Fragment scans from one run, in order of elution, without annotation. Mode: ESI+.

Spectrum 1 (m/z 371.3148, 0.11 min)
High (> 50 %): 129.0544	241.1801
Mid (15–50 %): 101.0580	111.0398	129.0745	147.0649	249.0227	259.1800	266.9936	354.1650	355.0806
Low (≤ 15 %): 59.0651	83.0478	84.0819	111.0498	147.0774	250.9647	259.2050

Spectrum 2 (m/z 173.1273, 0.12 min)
High (> 50 %): 89.0334	112.9233	131.0830	173.1262
Mid (15–50 %): 113.9512	154.9735	154.9889
Low (≤ 15 %): 55.9496	86.0617	86.0672	89.0573	154.9346

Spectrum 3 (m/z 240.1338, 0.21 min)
High (> 50 %): 127.0812
Mid (15–50 %): 85.0371
Low (≤ 15 %): 84.0794	149.0170	156.0696	164.0714	177.0459	180.9706	198.0811	198.1135	223.0961

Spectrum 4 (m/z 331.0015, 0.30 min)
High (> 50 %): 98.9845	252.9956	314.1432	331.0022
Mid (15–50 %): 91.0546	149.0225	150.0262	174.9921	176.9893	205.0867	206.0893	210.8709	254.9964
Low (≤ 15 %): 92.0588	208.9135	211.0274	234.9033	313.1437

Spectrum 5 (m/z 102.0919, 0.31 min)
High (> 50 %): 60.0452	102.0886
Low (≤ 15 %): 60.0816

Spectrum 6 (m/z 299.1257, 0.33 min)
High (> 50 %): 130.9375	187.0009
Mid (15–50 %): 96.9521	243.0635
Low (≤ 15 %): 57.0729	91.0571	153.0137	184.0570	197.0904	198.1221	211.1206	212.1239	213.0994	225.1069	255.1206	271.1505	281.1499	283.0476

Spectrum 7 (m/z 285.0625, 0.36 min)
High (> 50 %): 120.9662	202.9686
Low (≤ 15 %): 104.9926	112.8958	186.9951

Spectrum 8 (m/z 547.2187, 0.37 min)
High (> 50 %): 284.9725	300.9445	464.9547
Mid (15–50 %): 136.9395	202.9672	218.9434	382.9499	448.9781
Low (≤ 15 %): 112.8962	120.9669	268.9980	292.8786	366.9738	448.8054	511.2003	529.2165	530.1937	547.2170

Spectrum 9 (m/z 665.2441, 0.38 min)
High (> 50 %): 665.2497
Mid (15–50 %): 292.8756	371.0942	469.0485	485.0835	529.2167	629.2159	647.2196
Low (≤ 15 %): 136.9406	234.9190	315.1313	332.9048	387.0880	480.9302	485.1587	567.0210	567.1780	587.1848

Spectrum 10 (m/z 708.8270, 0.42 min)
High (> 50 %): 234.9161	316.9226	332.8947	512.8735	610.8564	708.8226
Mid (15–50 %): 136.9398	218.9418	414.8953	528.8334
Low (≤ 15 %): 176.8754	283.0520	447.0526	528.8591	610.8974	611.2418	627.0405	642.7619

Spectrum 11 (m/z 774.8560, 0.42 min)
High (> 50 %): 316.9255	496.8958	594.8760	774.8572
Mid (15–50 %): 136.9408	234.9193	283.0514	398.9220	414.9038	480.9118	481.0016	512.8672	578.9089	676.8071
Low (≤ 15 %): 300.9420	383.0196	480.9472	676.8846

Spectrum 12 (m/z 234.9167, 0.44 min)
High (> 50 %): 136.9398
Mid (15–50 %): 234.9172

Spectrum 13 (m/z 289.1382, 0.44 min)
High (> 50 %): 289.1386
Low (≤ 15 %): 81.0659	83.0875	87.0638	119.0818	161.1310	207.0044	218.1667	229.1432	254.1867	261.0953	272.1608	272.2737

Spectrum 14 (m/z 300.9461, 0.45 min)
High (> 50 %): 136.9395	218.9407
Mid (15–50 %): 202.9598	255.1363	300.9474
Low (≤ 15 %): 120.9629	180.9706	188.0883	189.0031	241.0356	241.1009	283.1875

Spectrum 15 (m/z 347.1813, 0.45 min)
High (> 50 %): 347.1816
Mid (15–50 %): 197.0518	285.0235	303.0356
Low (≤ 15 %): 116.1236	138.9786	172.9890	174.9997	214.0540	215.0569	243.0113	259.0388	265.1879	286.9945	303.0154	306.1408	315.1310	330.0085

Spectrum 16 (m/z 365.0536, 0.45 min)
High (> 50 %): 283.0500
Mid (15–50 %): 365.0514
Low (≤ 15 %): 245.0855	267.0758	305.1055

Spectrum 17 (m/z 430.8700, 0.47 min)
High (> 50 %): 267.0730	283.0519
Mid (15–50 %): 413.2937
Low (≤ 15 %): 136.9340	136.9447	267.0857	267.1037	267.1153

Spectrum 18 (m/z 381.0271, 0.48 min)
High (> 50 %): 283.0501
Mid (15–50 %): 381.0293
Low (≤ 15 %): 252.1410	262.1080

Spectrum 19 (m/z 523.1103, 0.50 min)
High (> 50 %): 425.1349
Mid (15–50 %): 403.0814
Low (≤ 15 %): 137.0707	283.0551	462.9370

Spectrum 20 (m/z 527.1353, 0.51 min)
High (> 50 %): 283.0503
Mid (15–50 %): 427.1460
Low (≤ 15 %): 319.0469	338.0524	405.9405	405.9689	406.9506	406.9691	407.0617	407.0830	409.1588	467.2273

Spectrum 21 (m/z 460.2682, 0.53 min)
High (> 50 %): 460.2649
Mid (15–50 %): 119.0874	281.1315	415.2157
Low (≤ 15 %): 74.0976	135.0789	415.2379	425.3383

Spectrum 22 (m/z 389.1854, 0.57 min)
High (> 50 %): 389.1865
Mid (15–50 %): 105.0694	106.0725
Low (≤ 15 %): 77.0399	79.0556	107.0754	119.0490	121.0617	122.0685	123.0742	129.0505	268.1282	269.1311	272.9769	283.0977	329.0638	344.9727	372.3313

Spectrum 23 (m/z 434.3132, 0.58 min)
High (> 50 %): 417.2159	434.3125
Mid (15–50 %): 119.0851	120.0898
Low (≤ 15 %): 59.0636	121.0930	130.0599	135.0803	136.0838	137.0864	282.1433	283.1450	374.2580	416.2137	417.3554

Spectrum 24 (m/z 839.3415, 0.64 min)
High (> 50 %): 453.1653
Mid (15–50 %): 425.1417	463.3681	464.3681	839.3477

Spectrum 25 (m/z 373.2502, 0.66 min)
High (> 50 %): 88.1135	286.1445
Mid (15–50 %): 59.0616	201.0519	271.9362	355.2773	356.1140
Low (≤ 15 %): 203.1390	243.1039	263.2299	271.9580	294.9615	337.2543	338.2783	354.9489	355.1510	356.1879	356.2146

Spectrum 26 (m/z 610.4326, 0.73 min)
High (> 50 %): 235.1801
Mid (15–50 %): 355.0693	610.4327
Low (≤ 15 %): 221.0786	267.0015	400.9801	410.1755	550.2264	593.4087

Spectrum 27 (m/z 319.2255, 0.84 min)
High (> 50 %): 319.2244
Mid (15–50 %): 214.9529	258.9664
Low (≤ 15 %): 95.0839	119.0800	131.0875	154.9337	157.1092	196.9464	235.1613	240.9806	258.9517	258.9936	277.1670	277.2052	284.2665	301.2207	302.2443

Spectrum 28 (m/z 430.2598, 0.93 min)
High (> 50 %): 88.1129	430.2597
Low (≤ 15 %): 256.9693	303.2169	377.2921	413.1933

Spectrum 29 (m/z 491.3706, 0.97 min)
High (> 50 %): 491.3683
Low (≤ 15 %): 311.2124	323.2786	343.2641	371.1501	371.2058	371.2269	385.3372	387.2526	413.3459	431.2109	431.2483	432.2152	437.3593	447.3774	455.3397	473.3594	473.3732

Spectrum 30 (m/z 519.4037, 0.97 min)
High (> 50 %): 184.0747	501.3990	519.4040
Mid (15–50 %): 185.0756	355.1164	501.3118
Low (≤ 15 %): 104.1027	181.1188	184.0952	391.2935	399.0838	407.3126	459.2913	465.3663	465.3795	466.3571	483.3802	501.3462

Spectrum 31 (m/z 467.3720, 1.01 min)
High (> 50 %): 413.3452	431.3535	449.3613	467.3691
Mid (15–50 %): 347.1499	389.3473	403.3532	407.1635
Low (≤ 15 %): 273.2121	279.2379	289.2127	365.1679	387.3209	395.3178	407.3250	421.3072	449.3891	450.3612

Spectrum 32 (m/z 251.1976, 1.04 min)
High (> 50 %): 149.0228
Mid (15–50 %): 233.1891
Low (≤ 15 %): 93.0339	95.0845	119.0843	121.0299	124.0875	133.0986	137.0922	149.0720	163.0844	167.1342	177.0549	177.1282	181.0837	209.1429	209.1773	215.1794

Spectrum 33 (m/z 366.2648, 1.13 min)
High (> 50 %): 88.1132
Mid (15–50 %): 265.1441	349.2776
Low (≤ 15 %): 222.1200	223.1063	279.0944	282.1650	324.1997	325.1888	331.2606	348.2954

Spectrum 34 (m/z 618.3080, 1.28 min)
High (> 50 %): 618.3069
Mid (15–50 %): 558.2872
Low (≤ 15 %): 104.1082	162.9463	282.0402	319.1907	399.1629	439.1942	443.1857	455.1823	499.2151	502.2602	558.1595	559.1661	616.3621

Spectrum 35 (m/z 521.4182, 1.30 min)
High (> 50 %): 184.0731	503.3303
Mid (15–50 %): 104.1077	185.0757
Low (≤ 15 %): 86.0975	105.1106	124.9998	519.6826

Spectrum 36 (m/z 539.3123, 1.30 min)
High (> 50 %): 539.3145
Mid (15–50 %): 391.3560	503.4089
Low (≤ 15 %): 104.1059	223.1758	337.2809	375.3631	443.1918	455.1636	455.1843	479.2635	485.4135	502.3059	502.3369	504.4225	521.4102	521.4232	522.4464

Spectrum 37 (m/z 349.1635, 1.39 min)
High (> 50 %): 267.1608	331.3011
Mid (15–50 %): 98.9822	98.9891	176.9835	237.1285	253.0065	264.1705	265.1717	307.1849	308.1802	314.9094	314.9341	331.9411	331.9543	332.0039
Low (≤ 15 %): 195.1165	332.2536

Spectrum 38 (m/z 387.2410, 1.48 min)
High (> 50 %): 267.1642
Mid (15–50 %): 327.1844
Low (≤ 15 %): 131.0752	173.1289	215.1384	327.2063	370.1308	387.2408

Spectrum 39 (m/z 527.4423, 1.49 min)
High (> 50 %): 527.4352
Mid (15–50 %): 59.0649	184.0731
Low (≤ 15 %): 59.0723	337.2882	425.1835	467.1390	467.1598	467.2261	467.3353	468.2824	491.3207	491.3427	491.4099	492.4085	510.2986	510.3368	510.4086

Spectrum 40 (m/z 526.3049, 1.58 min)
High (> 50 %): 466.1391
Mid (15–50 %): 509.4089
Low (≤ 15 %): 104.1081	262.0760	293.1794	399.2866	466.1815	477.3557	483.2489	485.2667	485.2922	496.7516	509.3843	518.3348

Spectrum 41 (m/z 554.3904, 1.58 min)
High (> 50 %): 496.3385
Low (≤ 15 %): 184.0722	478.3282	554.3940

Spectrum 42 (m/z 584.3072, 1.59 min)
High (> 50 %): 584.3099
Mid (15–50 %): 421.2271	497.3411	525.2427	549.4454	567.4557
Low (≤ 15 %): 104.1127	184.0747	251.1984	391.3643	459.2413	496.3384	497.3854	521.4362	524.2725	524.3449	531.4276	566.2907

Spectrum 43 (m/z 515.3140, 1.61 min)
High (> 50 %): 515.3132
Low (≤ 15 %): 86.0984	104.1075	125.0046	162.9465	184.0703	192.9599	240.0995	313.2764	367.1522	419.1900	419.2553	431.1849	455.1570	478.2607	478.3260	485.7754	496.3330

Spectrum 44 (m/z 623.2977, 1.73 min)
High (> 50 %): 623.3016
Low (≤ 15 %): 104.1075	184.0742	343.1939	457.1982	501.1423	507.2379	522.3469	522.3702	538.2299	544.3316	561.3088	563.1414	563.2737	563.3826	605.2059	605.2719	621.3207

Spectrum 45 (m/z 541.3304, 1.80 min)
High (> 50 %): 541.3279
Mid (15–50 %): 393.1631	504.3429	505.4221	523.4331
Low (≤ 15 %): 104.1074	184.0725	219.1755	281.2529	321.2177	437.1770	481.1796	487.4281	488.4138	504.3617	506.4267	511.7957	524.4372

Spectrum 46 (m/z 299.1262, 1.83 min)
High (> 50 %): 130.9375	187.0018	243.0633	299.1304
Mid (15–50 %): 96.9533	130.9572	187.0181	243.0728	281.2489
Low (≤ 15 %): 101.0638	109.1004	121.0999	153.0135	155.1462	198.1103	207.0829	243.0942

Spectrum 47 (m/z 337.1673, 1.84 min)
High (> 50 %): 319.1934
Mid (15–50 %): 337.1715
Low (≤ 15 %): 122.9717	151.0045	153.0181	156.9786	170.9950	185.0108	239.0582	254.1483	296.1956	320.3038

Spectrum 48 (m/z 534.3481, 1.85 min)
High (> 50 %): 534.3435
Mid (15–50 %): 475.2624	517.2545
Low (≤ 15 %): 119.0835	146.9809	148.9820	249.1202	263.1271	327.2851	329.2974	383.1748	474.2702	475.2985	493.3348	517.3680	517.3922

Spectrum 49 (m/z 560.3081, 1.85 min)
High (> 50 %): 560.3104
Mid (15–50 %): 501.2379
Low (≤ 15 %): 104.1069	264.2364	281.2548	282.2473	299.2552	419.7546	450.3705	481.9849	502.3242	518.3124	525.4278	525.4472	542.3767	543.4706

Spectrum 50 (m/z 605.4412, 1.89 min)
High (> 50 %): 605.4406
Mid (15–50 %): 325.2115
Low (≤ 15 %): 88.1111	319.1926	435.2458	443.3210	485.2914	487.3108	504.3477	509.2888	522.3611	545.2606	545.3107	569.4517	587.3820	587.4932

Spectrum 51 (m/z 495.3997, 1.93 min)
High (> 50 %): 441.3699	459.3839	477.3955
Mid (15–50 %): 317.2450	319.1888	325.2771	423.3894	433.7534	435.1707	435.1892	477.2056	477.2272
Low (≤ 15 %): 229.1866	325.1664	434.2460	441.4019	477.1671	478.3857

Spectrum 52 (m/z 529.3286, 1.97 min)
High (> 50 %): 529.3285
Low (≤ 15 %): 104.1073	162.9455	184.0716	240.0964	309.2051	316.9443	327.2880	336.6553	409.1983	433.2068	433.2648	445.2025	488.3096	492.2610	492.3429	499.7966	500.2973

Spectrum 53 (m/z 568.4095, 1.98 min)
High (> 50 %): 510.3546
Low (≤ 15 %): 184.0731	492.3439	568.4099

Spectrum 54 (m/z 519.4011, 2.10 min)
High (> 50 %): 519.4023
Low (≤ 15 %): 159.1199	301.2162	313.2778	369.2749	371.3140	399.2220	436.2177	459.2011	459.2730	460.2551	460.2696	465.3778	465.4012	483.3951	501.3906	502.3957	502.4144

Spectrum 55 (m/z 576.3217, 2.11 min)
High (> 50 %): 576.3193
Mid (15–50 %): 88.1133
Low (≤ 15 %): 411.1881	412.1725	412.1970	453.1856	456.1612	456.1924	462.3598	474.1765	475.3188	516.2136	516.3456	531.2680	535.1959	558.4474	559.3869	559.4774

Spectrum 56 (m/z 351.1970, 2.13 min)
High (> 50 %): 310.1708
Mid (15–50 %): 308.1519	351.1989
Low (≤ 15 %): 127.0872	196.1430	222.1246	236.1352	238.1642	266.1771	268.1403	309.1951	310.2001	333.9552	334.2312

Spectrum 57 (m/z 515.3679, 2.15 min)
High (> 50 %): 515.3699
Mid (15–50 %): 265.1762
Low (≤ 15 %): 247.1649	273.1827	291.1932	293.2220	395.1093	395.1510	411.1717	434.4035	453.2198	455.1891	455.3045	455.3439	462.3921	479.2951	498.4337	513.7292

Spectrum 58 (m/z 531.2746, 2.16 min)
High (> 50 %): 119.0853	531.2741
Mid (15–50 %): 133.0665	472.2975
Low (≤ 15 %): 235.1514	263.1282	289.1424	307.1240	342.3098	397.1958	411.2482	427.2888	471.2842	495.3417	495.3690	513.3271	513.4023	513.4326

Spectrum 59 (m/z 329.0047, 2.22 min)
High (> 50 %): 98.9865	329.0085
Mid (15–50 %): 174.9910	252.9983
Low (≤ 15 %): 80.9783	154.0979	176.9924	250.9864	251.0033

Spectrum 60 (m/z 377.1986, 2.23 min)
High (> 50 %): 295.1942	377.1967
Mid (15–50 %): 256.9669	336.1845
Low (≤ 15 %): 149.0405	294.9361	313.1992	313.2261	317.0233	317.1929	317.2098	334.1710	336.2117	336.2276	336.2616

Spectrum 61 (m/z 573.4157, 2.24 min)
High (> 50 %): 573.4193
Mid (15–50 %): 453.1811
Low (≤ 15 %): 513.2172	513.3275	513.3492	555.4424

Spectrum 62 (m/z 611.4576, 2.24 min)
High (> 50 %): 295.1947	551.4357
Mid (15–50 %): 355.2222	576.4656	594.4781
Low (≤ 15 %): 184.0750	280.2375	355.0672	356.0706	390.3538	524.3688	540.4278	551.1807	558.4526	576.4866	594.5192

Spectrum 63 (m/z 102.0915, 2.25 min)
High (> 50 %): 60.0477	102.0937
Low (≤ 15 %): 60.0840

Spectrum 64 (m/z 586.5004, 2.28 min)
High (> 50 %): 586.4962
Mid (15–50 %): 235.2052	253.2156	279.2271	279.2388	297.2449	317.2656	428.7732	466.3574	468.1717	533.4526	551.4686	569.4821
Low (≤ 15 %): 263.2441	289.2437	466.3184	526.2756	568.4482

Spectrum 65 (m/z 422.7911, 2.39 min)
High (> 50 %): 422.7924
Mid (15–50 %): 296.0601	321.2067	321.2198	322.2122	323.2308
Low (≤ 15 %): 104.1119	112.9909	162.9468	166.0624	184.0704	192.9592	208.0102	222.0157	224.1016	240.1000	282.1594	363.2126

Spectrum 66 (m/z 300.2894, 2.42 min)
High (> 50 %): 130.9448	265.2041	283.2650
Mid (15–50 %): 97.1068	186.9981	188.0102	199.1070	243.0647	244.0670	247.2382	265.2552	283.1739
Low (≤ 15 %): 81.0718	89.0627	109.1045	125.0985	283.2154	283.2321

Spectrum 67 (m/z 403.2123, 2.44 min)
High (> 50 %): 403.2129
Mid (15–50 %): 321.2113
Low (≤ 15 %): 343.1768	343.2048	361.1912	362.2270	362.2471	386.3301

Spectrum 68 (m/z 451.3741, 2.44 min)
High (> 50 %): 433.3670	451.3745
Mid (15–50 %): 387.3587	405.3737	415.3619
Low (≤ 15 %): 189.1607	245.2254	265.1748	281.2462	303.2245	335.2948	391.3622	397.3516	415.3425	415.3885	416.3499	433.2919

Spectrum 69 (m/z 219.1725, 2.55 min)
High (> 50 %): 98.9747	219.1733
Mid (15–50 %): 159.0323
Low (≤ 15 %): 54.9894	133.1017	158.9962	203.1426

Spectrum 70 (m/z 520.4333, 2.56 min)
High (> 50 %): 503.4109
Mid (15–50 %): 239.1606	485.3912	520.4392
Low (≤ 15 %): 240.1602	279.2289	279.2367	333.2800	377.0827	433.1678	439.3646	459.2092	467.3810	467.4012	479.1753	485.3574	503.2171	503.2350

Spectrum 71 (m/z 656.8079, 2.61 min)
High (> 50 %): 637.3058	639.3130
Mid (15–50 %): 581.2429	583.2497	640.3126	656.8074
Low (≤ 15 %): 469.1206	525.1789	526.1794	527.1886	582.2454	584.2558	638.3110	654.3392

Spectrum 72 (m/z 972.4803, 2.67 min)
High (> 50 %): 637.3038
Mid (15–50 %): 581.2401	654.3295	972.4796
Low (≤ 15 %): 638.3073

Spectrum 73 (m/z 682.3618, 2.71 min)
High (> 50 %): 682.3618
Mid (15–50 %): 637.3049
Low (≤ 15 %): 337.0298	393.0857	525.1746	525.1970	581.2427	680.1860

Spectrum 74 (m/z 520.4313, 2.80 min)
High (> 50 %): 503.4087
Mid (15–50 %): 467.3882	485.3996
Low (≤ 15 %): 184.0735	205.1617	223.1703	239.1605	240.1648	279.2339	303.2257	304.2274	391.2835

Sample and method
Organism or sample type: Homo sapiens
This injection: material: plasma
Data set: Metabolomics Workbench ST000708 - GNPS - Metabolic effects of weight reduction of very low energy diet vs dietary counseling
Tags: Metabolomics Workbench, ST000708, MS analysis
Accession: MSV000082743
